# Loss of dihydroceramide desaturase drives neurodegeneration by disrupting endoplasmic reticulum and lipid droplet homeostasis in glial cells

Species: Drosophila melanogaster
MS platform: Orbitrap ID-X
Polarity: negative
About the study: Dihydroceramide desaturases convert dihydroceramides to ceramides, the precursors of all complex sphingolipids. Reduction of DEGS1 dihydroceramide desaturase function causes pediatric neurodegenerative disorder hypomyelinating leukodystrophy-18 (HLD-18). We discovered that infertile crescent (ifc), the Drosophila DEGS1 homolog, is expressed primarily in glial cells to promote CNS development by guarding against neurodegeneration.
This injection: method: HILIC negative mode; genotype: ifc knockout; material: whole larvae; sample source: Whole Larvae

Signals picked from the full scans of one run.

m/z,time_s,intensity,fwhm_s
141.021,652,4.7e4,8
174.101,652,2.5e4,11
178.060,652,2.4e4,18
123.902,652,2.2e4,28
101.024,652,1.6e4,4
347.216,652,1.5e4,9
98.025,654,3.0e4,4
521.330,654,2.7e4,10
195.086,654,2.1e4,19
112.986,654,1.7e4,13
369.197,654,1.1e4,10
112.052,654,4.0e4,10
132.086,654,3.9e4,12
133.014,655,3.9e4,2
147.030,655,2.5e4,2
96.970,655,1.9e4,5
94.981,656,1.7e5,7
103.040,657,3.3e4,6
86.975,657,1.2e4,14
101.024,658,1.5e4,4
341.108,660,4.2e4,3
180.067,660,1.4e4,4
133.014,662,4.4e4,4
147.030,662,2.9e4,4
91.030,663,4.3e4,16
103.040,663,3.4e4,9
82.030,663,2.2e4,18
114.056,665,5.6e4,3
74.025,665,2.8e4,4
94.981,665,1.8e5,8
135.045,666,3.6e4,3
178.051,667,9.0e4,5
112.052,667,4.3e4,16
113.036,667,2.4e4,8
82.030,667,2.2e4,4
121.041,667,2.1e4,25
341.108,667,1.9e4,3
148.040,667,1.7e4,55
100.986,668,1.7e4,5
178.051,669,8.8e4,4
135.045,669,3.4e4,5
74.025,670,2.8e4,3
96.960,670,2.0e4,8
92.025,670,1.9e4,30
159.031,671,2.0e4,6
94.981,672,1.8e5,7
103.040,672,3.7e4,7
196.939,672,3.0e4,13
113.036,672,2.3e4,10
112.986,672,2.0e4,27
130.041,672,1.2e4,6
350.920,672,1.2e4,44
191.020,675,5.9e4,5
141.021,675,4.9e4,57
133.014,675,4.4e4,2
147.030,675,2.9e4,4
341.108,675,2.6e4,3
132.020,675,1.5e4,27
130.041,676,1.2e4,3
94.981,677,1.9e5,5
91.030,677,4.4e4,27
112.052,677,4.1e4,9
93.001,677,3.3e4,4
157.052,677,2.0e4,5
119.025,677,3.4e4,17
121.041,678,2.2e4,11
178.051,679,9.2e4,14
99.020,679,7.2e4,102
135.045,679,3.8e4,8
103.040,679,3.7e4,10
74.025,679,3.5e4,25
159.031,679,2.0e4,41
114.020,679,1.4e4,118
95.025,679,1.4e4,40
82.030,679,2.3e4,13
96.960,679,2.1e4,5
116.025,679,1.4e4,32
112.052,680,4.4e4,4
92.025,681,1.9e4,15
113.036,683,2.3e4,3
130.041,684,1.2e4,3
135.045,684,3.7e4,6
196.939,684,3.2e4,9
119.025,684,3.1e4,3
113.036,684,2.4e4,5
157.052,685,2.0e4,8
82.030,686,2.3e4,8
116.025,686,1.5e4,10
100.986,686,2.2e4,18
101.024,686,2.0e4,30
94.981,688,1.9e5,10
135.045,688,3.8e4,9
116.929,689,1.2e4,47
116.072,690,2.5e4,106
94.981,691,1.8e5,6
82.030,691,2.3e4,12
87.009,691,1.4e4,41
114.936,691,1.2e4,5
103.040,692,3.8e4,3
341.108,692,1.4e4,3
91.022,693,1.2e5,10
178.051,693,9.1e4,6
130.087,693,5.9e4,46
82.030,693,2.2e4,4
113.036,695,2.5e4,11
91.030,695,4.3e4,4
98.025,695,4.0e4,55
196.939,695,3.7e4,11
148.040,696,1.7e4,102
91.022,696,1.2e5,3
88.041,696,9.2e4,3
86.975,696,1.1e4,22
119.025,697,2.7e4,4
95.025,697,1.3e4,7
99.020,698,6.1e4,3
91.030,698,4.1e4,3
116.035,699,1.6e4,15
118.051,699,1.4e4,4
94.981,700,1.9e5,11
91.022,700,1.2e5,7
128.035,700,1.0e5,18
178.051,700,9.2e4,9
130.087,700,5.5e4,21
103.040,700,3.6e4,13
92.025,700,2.1e4,6
93.001,700,3.7e4,31
113.036,700,2.4e4,3
82.030,700,2.3e4,4
112.052,702,4.5e4,3
196.939,702,4.0e4,8
121.041,703,2.1e4,3
92.025,703,1.8e4,4
178.051,703,9.0e4,8
135.045,703,3.8e4,13
82.030,703,2.2e4,47
91.022,705,1.1e5,3
74.025,705,3.6e4,29
113.036,705,2.3e4,3
87.009,705,1.4e4,18
119.025,706,3.1e4,10
118.051,706,1.4e4,16
196.939,707,4.6e4,4
112.986,707,1.8e4,24
90.010,708,2.9e4,11
113.036,709,2.2e4,3
95.025,709,1.4e4,6
156.946,710,1.7e5,10
113.036,710,2.1e4,3
112.986,710,1.8e4,5
196.939,711,5.9e4,4
103.040,711,3.6e4,15
98.025,712,3.4e4,15
119.025,712,3.0e4,21
132.020,712,1.5e4,46
123.902,714,2.0e4,39
122.968,714,1.7e5,3
204.971,716,3.2e4,3
96.988,716,1.8e4,3
196.939,717,1.1e5,10
128.035,719,9.8e4,4
612.797,720,2.7e4,5
90.010,720,2.4e4,18
218.921,720,2.0e4,13
824.728,720,1.5e4,5
130.087,720,5.1e4,3
258.913,720,3.2e4,12
123.902,720,2.2e4,43
367.882,721,4.1e4,6
103.040,721,3.0e4,5
482.871,721,1.2e4,6
128.035,721,9.4e4,2
270.943,721,8.7e4,10
310.935,721,5.4e4,7
112.052,721,4.2e4,17
96.988,721,3.8e4,5
138.999,721,1.6e4,13
94.981,722,1.8e5,32
164.978,722,1.7e5,13
440.861,722,7.6e4,7
99.020,722,5.7e4,2
99.007,722,5.7e4,4
347.885,722,5.6e4,6
506.833,722,4.0e4,7
244.963,722,1.9e4,10
546.827,722,1.7e4,6
293.920,722,1.5e4,8
227.948,722,1.5e4,8
105.936,722,1.2e4,77
202.953,722,4.4e4,9
376.906,722,3.4e4,7
92.025,722,1.8e4,40
416.899,722,1.8e4,7
112.986,722,1.6e4,33
229.935,722,1.5e4,9
87.009,722,1.4e4,18
204.971,723,1.9e5,10
91.022,723,1.1e5,2
98.025,723,3.2e4,2
456.833,723,2.5e4,3
99.006,723,6.2e4,12
89.024,723,4.3e4,3
135.045,723,3.8e4,29
76.970,723,1.5e4,18
628.772,724,2.0e4,5
114.056,724,5.1e4,3
184.968,724,4.6e4,11
167.961,724,2.2e4,11
272.922,724,1.8e4,8
253.927,724,1.7e4,8
182.989,724,1.5e4,9
168.962,724,1.3e4,10
202.079,725,1.2e5,20
174.957,725,9.9e4,3
178.051,725,9.2e4,39
196.939,725,8.3e4,11
130.087,725,5.3e4,18
456.834,725,5.0e4,5
72.970,725,4.7e4,2
147.963,725,3.6e4,11
187.955,725,3.3e4,10
163.994,725,3.1e4,13
408.855,725,3.1e4,5
522.807,725,2.9e4,6
355.872,725,2.7e4,5
140.978,725,2.7e4,12
171.960,725,2.6e4,8
392.880,725,2.0e4,6
269.959,725,1.8e4,8
562.800,725,1.8e4,6
562.795,725,1.7e4,4
375.868,725,1.6e4,6
203.987,725,1.6e4,10
98.022,725,1.6e4,14
95.986,725,1.6e4,2
269.901,725,1.5e4,10
644.743,725,1.2e4,4
432.872,725,1.2e4,6
277.925,725,1.2e4,8
237.932,725,1.2e4,8
350.869,725,1.7e5,7
416.842,725,1.3e5,5
98.025,725,3.2e4,5
116.025,725,1.7e4,58
312.875,725,1.6e4,8
173.488,725,1.2e4,19
383.856,725,1.2e4,4
128.035,726,9.7e4,13
284.898,726,3.1e4,9
363.859,726,2.4e4,5
142.996,726,2.4e4,13
91.022,726,1.3e5,10
174.957,726,9.3e4,5
83.025,726,5.2e4,13
538.782,726,2.4e4,5
578.773,726,1.5e4,4
156.946,727,6.1e4,2
371.846,727,1.2e4,7
424.828,727,2.0e4,9
288.896,727,1.6e4,10
392.880,727,1.5e4,8
72.970,728,8.3e4,3
448.791,729,4.3e4,4
472.809,729,2.7e4,6
366.843,729,1.2e5,8
432.816,729,7.6e4,8
286.916,729,5.0e4,10
95.986,729,3.4e4,4
98.025,729,3.2e4,3
326.908,729,3.0e4,9
246.904,729,2.9e4,10
488.781,729,2.2e4,3
304.869,729,2.0e4,7
554.754,729,2.0e4,5
538.782,729,1.9e4,2
180.932,729,1.4e4,11
86.975,729,1.2e4,57
72.970,730,9.9e4,3
220.945,730,6.2e4,10
163.937,730,1.4e4,14
570.727,730,1.3e4,6
156.946,730,7.4e4,2
448.790,731,5.9e4,7
95.986,731,4.0e4,1
488.783,731,1.8e4,8
570.729,731,1.4e4,4
274.887,731,1.4e4,10
180.952,731,9.7e4,9
382.817,731,7.4e4,7
302.890,731,3.4e4,12
342.882,731,2.4e4,8
424.829,731,1.5e4,6
203.929,731,1.2e4,10
440.802,732,1.3e4,9
221.891,732,1.1e4,11
156.946,732,7.4e4,3
194.908,733,9.1e4,12
118.958,733,8.3e4,8
222.885,733,7.4e4,12
398.792,733,3.7e4,11
464.764,733,3.4e4,6
278.852,733,2.8e4,12
480.737,733,1.6e4,9
504.757,733,1.6e4,5
358.856,733,1.2e4,9
178.934,733,1.8e5,6
342.825,733,1.4e5,10
262.878,733,4.3e4,10
141.021,733,3.3e4,9
158.970,733,3.3e4,15
74.025,733,3.1e4,6
140.940,733,2.4e4,2
344.823,733,2.3e4,12
196.926,733,2.1e4,13
318.864,733,1.6e4,9
196.906,733,1.5e4,11
95.986,734,5.2e4,9
114.056,734,4.2e4,3
162.947,735,4.7e4,15
382.818,735,4.7e4,5
114.980,735,4.4e4,14
320.843,735,2.6e4,12
161.953,735,1.4e4,15
360.797,735,1.2e4,8
74.968,735,1.1e4,14
276.854,736,1.8e5,11
154.915,736,7.9e4,13
358.799,736,5.0e4,10
238.859,736,4.7e4,11
292.828,736,3.0e4,8
464.765,736,2.7e4,5
140.940,736,1.9e4,6
480.739,736,1.8e4,8
336.817,736,1.3e4,9
210.882,736,1.2e4,12
200.903,736,2.5e4,13
72.970,737,1.3e5,14
156.946,737,8.3e4,4
118.958,737,8.2e4,3
90.010,737,2.1e4,2
114.056,738,4.2e4,6
94.981,738,1.3e5,3
212.913,738,5.5e4,20
414.766,738,1.3e4,9
344.823,738,1.3e4,4
118.958,739,8.4e4,8
98.025,739,3.3e4,11
144.975,739,8.1e4,3
119.025,740,3.0e4,11
156.946,741,1.0e5,5
99.020,743,5.9e4,3
156.946,746,1.2e5,4
166.957,746,3.7e4,7
93.001,747,2.9e4,3
157.052,748,1.5e4,6
92.025,748,1.4e4,4
82.030,748,1.8e4,3
196.939,750,4.5e4,4
128.035,750,8.5e4,8
93.001,751,3.3e4,5
94.981,752,1.5e5,3
178.051,752,8.0e4,3
135.045,752,3.6e4,7
103.040,752,3.5e4,6
156.946,754,1.5e5,11
196.939,754,4.9e4,6
113.036,754,2.3e4,6
92.025,754,1.7e4,4
103.040,755,3.3e4,2
74.025,755,2.6e4,4
92.025,756,1.6e4,3
91.022,757,1.2e5,6
100.986,757,1.1e5,3
82.030,757,2.2e4,8
94.981,758,1.6e5,6
196.939,758,5.0e4,4
98.025,758,3.5e4,13
113.036,758,2.4e4,4
101.024,758,1.7e4,11
160.949,759,6.4e4,15
112.052,759,4.3e4,10
119.025,759,3.2e4,4
116.960,759,1.2e5,3
94.981,760,1.6e5,3
100.986,760,1.0e5,4
157.052,761,1.8e4,10
113.036,761,2.5e4,7
100.986,762,9.8e4,16
141.021,762,4.3e4,18
135.045,762,3.8e4,11
119.025,762,3.0e4,8
92.025,762,1.8e4,4
134.047,763,2.0e4,62
91.022,764,1.2e5,10
98.025,764,3.6e4,5
82.030,764,2.2e4,9
157.052,764,1.8e4,4
103.040,766,3.4e4,8
156.946,768,1.7e5,13
135.045,768,3.7e4,3
82.030,768,2.4e4,3
